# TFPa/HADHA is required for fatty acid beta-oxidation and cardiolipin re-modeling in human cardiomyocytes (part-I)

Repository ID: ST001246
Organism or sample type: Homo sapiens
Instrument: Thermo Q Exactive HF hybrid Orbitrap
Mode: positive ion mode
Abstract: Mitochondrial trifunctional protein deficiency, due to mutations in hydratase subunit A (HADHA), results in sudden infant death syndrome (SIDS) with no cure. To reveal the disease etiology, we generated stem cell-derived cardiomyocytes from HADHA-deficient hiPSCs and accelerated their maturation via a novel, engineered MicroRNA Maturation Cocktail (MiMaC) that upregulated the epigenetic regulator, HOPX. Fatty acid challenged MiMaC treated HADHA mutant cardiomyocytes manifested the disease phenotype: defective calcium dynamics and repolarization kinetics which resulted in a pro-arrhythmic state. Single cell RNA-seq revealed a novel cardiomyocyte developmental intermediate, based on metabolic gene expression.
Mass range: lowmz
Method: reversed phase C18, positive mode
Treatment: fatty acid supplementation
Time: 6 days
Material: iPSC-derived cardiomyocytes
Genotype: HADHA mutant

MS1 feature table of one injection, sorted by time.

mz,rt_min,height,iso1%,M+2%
864.6472,5.92,1.1e6,58,-
782.6227,5.92,5.1e5,-,-
188.3924,5.92,3.9e5,-,-
826.6319,5.92,3.7e5,32,-
611.5391,5.92,3.4e5,34,-
182.1367,5.93,2.1e5,-,-
214.0739,5.94,4.7e5,-,-
190.6466,5.94,1.5e6,-,-
800.5557,5.94,7.9e5,52,-
190.8974,5.94,6.6e5,-,-
804.5895,5.94,2.5e5,-,-
551.5508,5.95,1.9e6,35,-
190.6521,5.95,8.9e5,-,-
214.9532,5.95,1.9e5,-,-
190.9029,5.96,3.7e5,-,-
214.0325,5.96,1.9e5,-,-
214.1012,5.97,8.0e5,-,-
750.5402,5.97,7.9e5,49,-
350.2542,5.97,2.3e5,-,-
338.2327,5.97,1.7e5,-,-
413.2662,5.98,3.4e5,-,-
302.1444,5.98,2.6e5,-,-
153.1386,5.98,1.9e5,-,-
833.6502,5.99,1.3e6,59,20
798.5903,5.99,9.9e5,-,-
787.1007,5.99,4.1e5,-,-
202.9139,5.99,1.7e5,-,-
807.6341,5.99,4.2e5,53,-
798.0915,5.99,3.8e5,-,-
868.5547,5.99,3.2e5,-,-
224.2008,5.99,2.3e5,-,-
827.5768,6.00,3.1e5,-,-
135.0838,6.01,4.9e5,-,-
800.1085,6.02,1.8e6,32,-
811.1001,6.02,1.3e6,24,-
788.7269,6.02,1.0e6,-,-
789.5505,6.02,6.6e5,-,-
1193.4098,6.02,3.5e5,144,-
788.2099,6.02,2.9e5,-,-
756.5782,6.02,1.6e5,-,-
214.1011,6.02,8.5e5,-,-
762.2327,6.02,4.7e5,-,-
816.3961,6.02,4.4e5,-,-
878.5834,6.02,3.3e5,87,-
781.5947,6.03,3.7e5,-,-
832.6527,6.03,3.7e5,-,-
789.7544,6.03,3.2e5,-,-
799.6026,6.04,1.6e6,54,-
164.1362,6.04,3.8e5,-,-
818.5934,6.04,1.6e6,60,17
197.4071,6.04,1.4e6,-,-
844.6080,6.04,8.0e5,47,-
826.5715,6.04,5.7e5,-,-
734.6045,6.04,3.7e5,-,-
184.0734,6.05,9.2e5,-,-
782.5692,6.05,4.2e5,-,-
813.1168,6.06,3.1e5,-,-
823.6028,6.06,1.6e5,-,-
740.5587,6.06,5.5e5,57,-
558.5097,6.06,2.4e5,-,-
815.5890,6.06,1.6e5,-,-
826.6319,6.07,8.9e5,68,-
638.6551,6.07,8.1e5,55,-
629.5495,6.07,4.2e5,23,-
203.6543,6.07,4.0e5,-,-
652.6720,6.07,3.3e5,-,-
192.6389,6.08,5.7e5,14,-
192.6444,6.08,3.4e5,-,-
815.5424,6.08,2.9e5,-,-
226.2165,6.08,2.4e5,-,-
203.6601,6.08,2.1e5,-,-
839.6342,6.09,5.4e5,-,-
663.4534,6.09,4.2e5,-,-
203.9054,6.09,1.9e5,-,-
857.6735,6.10,2.1e5,73,-
760.6221,6.10,2.0e5,-,-
864.6481,6.10,1.2e6,54,19
814.5413,6.10,6.5e5,-,-
716.5586,6.10,5.0e5,52,-
666.6393,6.10,4.6e5,48,-
1074.3066,6.10,2.3e5,-,-
192.8900,6.10,2.1e5,-,-
1072.3055,6.10,2.1e5,-,-
758.5692,6.10,2.1e5,-,-
808.5247,6.10,1.8e5,-,-
196.1591,6.10,1.6e5,-,-
664.4570,6.11,1.8e5,-,-
353.2517,6.12,1.5e5,-,-
214.0727,6.12,3.1e5,-,-
214.0318,6.12,1.8e5,-,-
301.2164,6.12,1.7e5,-,-
639.4959,6.13,1.5e6,41,11
836.6138,6.13,1.5e6,52,-
156.1131,6.13,1.1e6,11,-
761.6526,6.13,6.8e5,40,-
820.6204,6.13,6.8e5,66,-
776.6159,6.13,6.2e5,-,-
890.6636,6.13,3.6e5,-,-
655.4703,6.13,1.8e5,-,-
211.1935,6.13,1.7e5,-,-
742.5359,6.14,1.6e6,45,12
589.4808,6.14,4.7e5,37,-
764.5176,6.14,4.1e5,-,-
696.6504,6.14,3.9e5,60,-
787.6673,6.14,3.4e5,-,-
837.6848,6.14,3.0e5,53,-
198.1767,6.14,2.4e5,-,-
579.5350,6.14,1.8e5,36,-
214.1016,6.15,8.1e5,-,-
414.2697,6.15,2.2e5,-,-
130.1641,6.15,1.9e5,-,-
317.1149,6.15,2.4e5,-,-
214.1120,6.15,1.7e5,-,-
668.6740,6.16,3.5e5,-,-
437.3454,6.16,2.5e5,-,-
639.6399,6.16,1.7e5,-,-
846.6359,6.17,3.2e5,37,-
779.5771,6.17,2.9e5,-,-
624.6043,6.17,2.3e5,-,-
665.5114,6.18,1.3e6,38,15
653.6554,6.18,1.3e6,45,11
610.5878,6.18,1.2e6,38,-
1154.0751,6.18,1.0e6,83,32
667.6709,6.18,4.4e5,-,-
777.6197,6.18,3.2e5,-,-
604.5061,6.18,3.0e5,-,-
138.0913,6.18,2.4e5,-,-
688.5864,6.18,1.7e5,-,-
304.2110,6.18,1.7e5,-,-
681.4850,6.18,1.6e5,-,-
804.6337,6.18,1.6e5,-,-
236.1676,6.18,9.9e5,-,-
584.5247,6.18,7.3e5,-,-
778.6173,6.18,3.9e5,67,-
862.6302,6.18,3.0e5,-,-
891.6666,6.18,2.1e5,-,-
141.6349,6.18,1.8e5,-,-
625.6017,6.18,1.6e5,-,-
214.1055,6.20,4.1e5,-,-
756.6339,6.20,3.5e5,51,-
279.1411,6.20,2.7e5,-,-
802.6321,6.20,3.7e5,-,-
716.5589,6.21,5.6e5,43,-
186.6389,6.21,5.3e5,-,-
605.5500,6.21,5.2e5,43,-
393.2902,6.21,3.5e5,-,-
186.6443,6.21,3.5e5,-,-
585.5282,6.21,3.4e5,-,-
188.6401,6.21,3.3e5,-,-
810.6372,6.21,2.6e5,-,-
186.8898,6.21,2.3e5,-,-
188.6454,6.21,2.2e5,-,-
680.4808,6.21,2.1e5,-,-
304.2143,6.21,1.9e5,-,-
331.2480,6.21,1.7e5,-,-
188.8912,6.21,1.7e5,-,-
550.5558,6.22,1.3e6,39,-
686.5719,6.22,6.0e5,51,-
790.5291,6.22,4.2e5,-,-
194.1173,6.22,3.1e5,-,-
613.5537,6.22,1.6e5,-,-
734.5696,6.23,3.0e5,46,-
214.1007,6.23,8.2e5,-,-
773.6544,6.24,1.4e6,48,-
784.5849,6.24,8.3e5,57,-
805.6794,6.24,6.9e5,59,-
532.4394,6.24,3.5e5,47,-
313.2739,6.24,2.8e5,-,-
279.1450,6.24,2.5e5,-,-
803.6359,6.24,2.2e5,-,-
691.5266,6.24,1.8e5,-,-
794.5667,6.25,4.5e5,58,-
575.5031,6.25,3.6e5,21,-
822.5991,6.25,3.3e5,-,-
821.6526,6.25,2.9e5,-,-
419.3154,6.25,2.3e5,-,-
798.5395,6.26,3.4e5,56,-
853.6769,6.26,6.5e5,49,15
592.5662,6.26,5.2e5,-,-
638.5735,6.26,4.7e5,61,-
371.2403,6.26,3.0e5,17,-
863.6322,6.26,1.6e5,-,-
768.5880,6.27,3.9e5,43,-
631.4699,6.27,3.3e5,21,-
614.5481,6.27,3.2e5,-,-
694.6344,6.27,2.0e5,-,-
827.6623,6.27,1.9e5,-,-
823.6028,6.27,1.7e5,-,-
190.0498,6.27,1.6e5,-,-
680.6187,6.28,2.1e5,49,-
214.9542,6.28,1.5e5,-,-
820.6191,6.29,2.9e5,-,-
593.5697,6.29,2.4e5,-,-
142.9964,6.29,1.7e5,-,-
188.0548,6.29,4.4e5,-,-
142.0040,6.29,2.1e5,-,-
214.1472,6.29,1.7e5,-,-
214.1053,6.30,3.4e5,-,-
436.3419,6.31,9.1e5,-,-
794.6033,6.31,6.7e5,44,-
